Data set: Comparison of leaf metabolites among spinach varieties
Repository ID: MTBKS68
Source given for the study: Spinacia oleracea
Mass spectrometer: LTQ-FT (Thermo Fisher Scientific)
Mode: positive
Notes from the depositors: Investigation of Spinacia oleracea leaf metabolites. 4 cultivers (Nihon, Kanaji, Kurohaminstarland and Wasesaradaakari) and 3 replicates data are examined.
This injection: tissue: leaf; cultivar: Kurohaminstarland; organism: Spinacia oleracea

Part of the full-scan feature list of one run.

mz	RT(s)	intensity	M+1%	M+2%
810.433	617	7.2e3	-	-
394.322	618	7.0e3	-	-
188.019	620	7.0e3	-	-
266.232	622	3.1e4	-	-
469.353	622	1.2e4	-	-
204.086	622	9.6e3	-	-
380.032	623	3.9e4	-	-
164.074	623	1.6e4	-	-
541.280	623	9.9e3	-	-
332.134	626	3.4e4	-	-
495.113	626	2.0e4	-	-
493.116	626	1.9e4	-	-
236.184	626	1.7e4	-	-
524.197	626	1.4e4	-	-
810.898	626	1.4e4	-	-
198.185	628	1.1e4	-	-
164.074	628	8.2e3	-	-
182.081	631	2.1e4	-	-
1120.729	631	7.3e3	-	-
1140.652	631	4.8e3	-	-
377.041	633	2.3e4	-	-
173.128	633	1.3e4	-	-
249.206	635	1.7e4	-	-
818.411	635	9.0e3	-	-
195.087	639	4.3e3	-	-
171.076	641	1.1e4	-	-
168.065	641	7.2e3	-	-
1103.697	643	5.7e3	-	-
377.041	644	2.5e4	-	-
609.299	644	5.7e3	-	-
380.032	646	4.3e4	-	-
379.038	646	2.1e4	-	-
495.113	646	2.0e4	-	-
469.353	646	1.4e4	-	-
195.087	646	1.2e4	-	-
224.185	646	1.0e4	-	-
188.019	646	8.4e3	-	-
173.128	648	3.7e4	-	-
1495.711	648	1.2e4	-	-
304.641	648	6.6e3	-	-
394.315	650	9.4e3	-	-
249.206	653	1.4e4	-	-
307.077	653	1.1e4	-	-
307.086	653	1.0e4	-	-
307.585	654	2.4e4	-	-
308.081	654	1.1e4	-	-
132.102	654	7.1e3	-	-
495.113	658	1.5e4	-	-
360.149	661	1.0e4	-	-
198.185	661	9.3e3	-	-
380.300	663	1.2e4	-	-
727.361	663	5.0e3	-	-
810.933	666	8.1e3	-	-
379.038	668	1.8e4	-	-
249.206	668	1.5e4	-	-
818.410	668	6.6e3	-	-
553.594	668	4.4e3	-	-
380.032	670	3.7e4	-	-
377.041	670	2.8e4	-	-
236.184	670	1.8e4	-	-
308.091	670	9.4e3	-	-
607.263	670	9.3e3	-	-
304.640	670	6.5e3	-	-
540.946	672	1.9e4	-	-
294.264	672	1.0e4	-	-
182.081	672	7.7e3	-	-
173.128	673	3.9e4	-	-
198.185	675	9.7e3	-	-
204.086	675	9.0e3	-	-
497.110	675	5.4e3	-	-
168.065	675	4.1e3	-	-
1139.649	677	1.3e4	-	-
249.206	677	1.3e4	-	-
470.356	677	9.1e3	-	-
195.087	677	5.4e3	-	-
266.232	680	3.0e4	20	-
224.185	680	8.5e3	-	-
376.042	681	1.0e4	-	-
132.102	681	9.6e3	-	-
207.159	681	6.3e3	-	-
811.918	685	2.0e4	-	-
381.035	685	9.6e3	-	-
324.207	685	9.0e3	-	-
810.933	685	6.6e3	-	-
392.287	687	6.6e3	-	-
279.159	687	6.3e3	-	-
469.353	689	1.8e4	-	-
1119.723	689	1.5e4	-	-
236.184	689	1.5e4	-	-
495.113	689	1.2e4	-	-
360.150	689	8.7e3	-	-
266.232	691	3.1e4	-	-
540.611	694	2.6e4	-	-
224.185	694	9.6e3	-	-
294.263	694	7.5e3	-	-
188.019	694	7.5e3	-	-
391.284	695	1.4e4	-	-
610.210	697	1.4e4	-	-
541.280	697	8.6e3	-	-
612.207	699	2.4e4	27	-
1118.719	699	2.0e4	-	-
249.206	699	1.3e4	-	-
132.102	699	1.2e4	-	-
1140.651	699	6.7e3	-	-
607.264	699	4.9e3	-	-
380.032	701	4.6e4	-	-
753.065	701	9.9e3	-	-
294.264	701	8.8e3	-	-
377.041	703	2.9e4	-	-
394.316	703	8.6e3	-	-
382.028	703	8.3e3	-	-
204.086	705	8.1e3	-	-
321.165	709	3.1e4	-	-
726.358	709	2.6e4	-	-
1495.717	709	1.6e4	-	-
174.131	711	3.4e4	-	-
474.218	711	2.1e4	-	-
810.898	711	1.4e4	103	-
380.300	713	3.8e4	-	-
609.259	713	1.9e4	-	-
394.306	713	1.7e4	-	-
810.879	713	1.2e4	-	-
522.378	715	1.3e4	-	-
338.253	716	2.3e4	-	-
235.180	718	5.2e4	-	-
266.232	721	2.3e4	-	-
376.030	721	1.6e4	-	-
610.210	721	1.2e4	-	-
223.107	724	3.2e4	-	-
377.041	724	2.5e4	-	-
611.286	726	2.0e4	-	-
1139.647	726	9.3e3	-	-
810.397	731	1.8e4	-	-
174.131	731	1.8e4	-	-
412.217	736	4.8e4	-	-
132.101	736	2.6e4	-	-
173.130	736	2.5e4	-	-
609.266	736	1.7e4	-	-
380.300	739	4.4e4	-	-
1495.715	739	3.3e4	-	-
338.253	739	2.1e4	-	-
810.898	739	1.3e4	-	-
377.041	745	2.2e4	-	-
266.232	748	3.0e4	-	-
294.263	749	4.8e3	-	-
380.032	751	4.1e4	-	-
540.946	751	2.1e4	-	-
324.207	751	1.0e4	-	-
470.356	753	1.1e4	-	-
249.206	755	1.7e4	-	-
266.232	757	3.5e4	-	-
298.149	757	2.4e4	-	-
469.353	758	2.0e4	-	-
224.185	758	1.1e4	-	-
377.041	763	2.7e4	-	-
204.086	763	6.7e3	-	-
609.299	763	5.2e3	-	-
607.264	763	5.1e3	-	-
380.032	765	4.2e4	-	-
538.126	765	2.3e4	-	-
249.206	765	1.8e4	-	-
294.264	765	1.1e4	-	-
810.933	765	6.9e3	-	-
391.284	767	1.6e4	22	-
551.351	770	7.4e3	-	-
142.097	772	8.9e3	-	-
266.228	772	7.3e3	-	-
818.911	772	7.1e3	-	-
430.191	776	2.2e4	-	-
394.311	778	8.3e3	-	-
810.898	780	1.3e4	-	-
168.102	780	9.2e3	-	-
240.145	780	8.8e3	-	-
209.128	782	1.5e4	-	-
811.380	782	7.8e3	-	-
538.126	783	4.8e4	-	-
195.087	785	6.9e3	-	-
377.041	788	3.2e4	-	-
379.038	788	2.0e4	-	-
142.097	789	6.2e3	-	-
627.113	795	1.2e4	-	-
143.118	795	7.2e3	-	-
551.351	795	5.8e3	-	-
249.206	796	1.6e4	-	-
394.319	796	7.9e3	-	-
188.019	796	7.1e3	-	-
304.636	796	4.4e3	-	-
447.198	798	4.4e4	-	-
478.137	798	1.2e4	-	-
279.159	798	5.7e3	-	-
469.353	801	1.8e4	-	-
236.184	801	1.8e4	-	-
612.207	801	1.3e4	-	-
731.631	801	1.0e4	-	-
207.112	801	5.7e3	-	-
207.159	801	5.6e3	-	-
266.232	802	3.7e4	-	-
540.611	802	3.5e4	-	-
224.185	802	1.1e4	-	-
391.284	804	1.3e4	-	-
381.035	804	9.8e3	-	-
731.464	806	1.5e4	-	-
1123.671	806	4.8e3	-	-
209.128	808	5.1e4	-	-
168.102	808	4.1e4	-	-
377.041	808	2.9e4	-	-
414.197	808	9.6e3	-	-
553.260	808	8.6e3	-	-
810.950	811	3.9e3	-	-
294.264	814	9.3e3	-	-
195.087	814	7.3e3	-	-
267.236	814	4.1e3	-	-
610.267	814	3.9e3	-	-
198.185	815	1.3e4	-	-
350.101	815	1.1e4	-	-
188.019	815	8.4e3	-	-
378.042	815	4.6e3	-	-
249.206	817	1.5e4	-	-
607.264	817	5.8e3	-	-
493.116	817	5.2e3	-	-
270.154	819	1.4e4	-	-
612.207	819	1.4e4	-	-
1495.722	819	9.4e3	-	-
495.114	819	6.2e3	-	-
189.018	819	3.6e3	-	-
374.107	820	1.9e4	-	-
173.128	820	1.2e4	-	-
731.630	820	8.2e3	-	-
405.208	820	5.6e3	-	-
377.041	824	3.0e4	-	-
541.280	824	1.3e4	-	-
539.629	824	5.9e3	-	-
266.232	825	4.1e4	-	-
247.129	825	2.2e4	-	-
236.184	825	2.0e4	-	-
224.185	825	1.2e4	-	-
142.097	825	8.7e3	-	-
207.112	825	8.5e3	-	-
269.814	825	6.9e3	-	-
198.112	828	2.5e4	-	-
239.139	828	1.4e4	-	-
374.108	830	4.5e4	-	-
379.038	831	2.1e4	-	-
378.045	831	5.4e3	-	-
207.113	833	1.3e4	-	-
550.235	833	9.0e3	-	-
304.641	835	7.7e3	-	-
391.284	836	1.2e4	-	-
402.196	838	4.5e4	-	-
266.232	838	3.6e4	-	-
198.185	838	1.3e4	-	-
380.023	838	4.9e3	-	-
382.029	843	8.8e3	-	-
359.749	843	8.7e3	-	-
249.206	846	1.4e4	-	-
142.097	846	1.1e4	-	-
402.202	846	4.9e3	-	-
173.128	846	4.7e3	-	-
239.139	848	3.5e4	-	-
385.170	848	2.2e4	-	-
224.185	848	1.6e4	-	-
423.126	848	1.4e4	-	-
609.263	848	1.1e4	-	-
582.275	849	4.5e4	-	-
566.153	849	1.3e4	-	-
294.263	849	1.3e4	-	-
173.128	849	1.2e4	-	-
143.118	849	8.6e3	-	-
402.187	849	8.5e3	-	-
433.126	849	7.8e3	-	-
249.206	851	1.5e4	-	-
235.177	851	1.0e4	-	-
1495.728	854	1.1e4	-	-
812.418	854	7.4e3	-	-
207.112	857	4.1e4	-	-
418.170	857	4.0e4	-	-
811.381	857	7.7e3	-	-
664.201	859	2.8e4	-	-
550.249	859	2.0e4	-	-
488.685	859	1.1e4	-	-
359.154	861	2.9e4	52	-
394.322	861	1.0e4	-	-
380.032	862	4.2e4	-	-
1103.702	862	3.9e3	-	-
208.115	864	2.2e4	-	-
224.185	867	1.1e4	-	-
394.310	867	1.0e4	-	-
373.170	867	1.0e4	-	-
195.087	867	6.8e3	-	-
460.193	868	3.1e4	-	-
207.114	868	2.9e4	-	-
433.127	868	1.3e4	-	-
143.118	868	7.8e3	-	-
394.315	870	1.5e4	-	-
1140.653	870	1.3e4	-	-
1495.722	870	1.2e4	-	-
166.084	872	3.7e4	-	-
414.284	872	2.4e4	-	-
726.358	872	9.4e3	-	-
380.032	874	4.1e4	27	-
377.041	874	2.8e4	-	-
651.451	880	5.2e4	-	-
651.651	880	4.0e4	-	-
266.232	880	3.8e4	-	-
651.850	880	2.0e4	-	-
236.184	880	2.0e4	-	-
810.899	882	1.3e4	-	-
391.284	882	1.2e4	-	-
188.019	882	8.4e3	-	-
394.328	882	7.8e3	-	-
384.114	884	3.3e4	-	-
523.214	884	1.3e4	-	-
609.263	884	1.2e4	-	-
188.020	885	7.9e3	-	-
609.299	888	6.0e3	-	-
380.032	890	5.2e4	-	-
810.433	890	8.2e3	46	-
266.232	893	3.6e4	-	-
379.038	893	2.4e4	-	-
294.264	893	1.0e4	-	-
1101.694	894	2.4e4	-	-
516.229	894	7.2e3	-	-
551.852	894	5.3e3	-	-
377.041	896	3.5e4	-	-
637.444	896	1.9e4	-	-
381.035	896	1.0e4	-	-
637.244	898	3.0e4	-	-
637.044	898	1.9e4	-	-
636.843	898	1.4e4	-	-
553.595	898	8.6e3	-	-
188.019	898	6.7e3	-	-
391.166	899	1.7e4	-	-
236.181	899	6.5e3	-	-
470.356	899	5.6e3	-	-
207.159	899	5.2e3	-	-
379.044	899	4.4e3	-	-
220.118	901	1.8e4	-	-
224.185	901	1.4e4	-	-
711.197	901	9.9e3	-	-
746.233	903	3.3e4	33	-
236.184	903	2.0e4	-	-
729.207	903	1.5e4	40	-
553.260	903	8.7e3	-	-
143.118	903	6.2e3	-	-
540.946	906	3.0e4	-	-
536.197	906	1.2e4	-	-
448.229	906	1.2e4	-	-
609.262	906	1.0e4	-	-
539.612	907	8.4e3	-	-
269.813	907	6.9e3	-	-
448.187	909	2.5e4	49	-
810.378	911	1.6e4	-	-
485.212	911	1.2e4	-	-
612.227	912	1.3e4	-	-
142.097	912	1.2e4	-	-
818.411	912	7.5e3	-	-
266.232	914	4.2e4	-	-
377.041	914	3.6e4	-	-
189.018	914	5.6e3	-	-
540.933	914	4.6e3	-	-
143.118	914	3.8e3	-	-
188.019	916	8.1e3	-	-
195.087	916	6.5e3	-	-
812.418	917	6.9e3	-	-
377.041	920	3.5e4	-	-
286.470	920	1.0e4	-	-
379.031	920	4.0e3	-	-
379.038	922	2.4e4	-	-
236.184	922	2.3e4	-	-
382.029	922	8.6e3	-	-
392.287	922	3.8e3	-	-
249.206	923	1.6e4	-	-
142.097	925	1.2e4	-	-
359.750	925	8.7e3	-	-
434.724	927	2.6e4	56	-
377.032	927	2.6e3	-	-
810.398	930	1.5e4	-	-
224.185	930	1.4e4	-	-
304.640	930	6.9e3	-	-
629.593	933	1.9e4	-	-
294.263	933	1.3e4	-	-
198.185	933	1.3e4	-	-
1139.649	933	1.1e4	-	-
470.357	933	9.4e3	-	-
519.170	933	6.4e3	-	-
698.249	934	1.4e4	-	-
553.260	934	8.8e3	91	-
267.236	934	7.6e3	-	-
224.185	938	1.3e4	-	-
810.933	938	9.5e3	-	-
188.019	938	8.0e3	-	-
142.097	939	1.3e4	-	-
1123.677	939	8.0e3	-	-
610.264	939	5.0e3	-	-
236.184	941	2.5e4	-	-
811.381	941	7.8e3	-	-
224.185	943	1.1e4	-	-
143.118	943	7.0e3	-	-
215.850	943	5.0e3	-	-
379.038	946	2.3e4	-	-
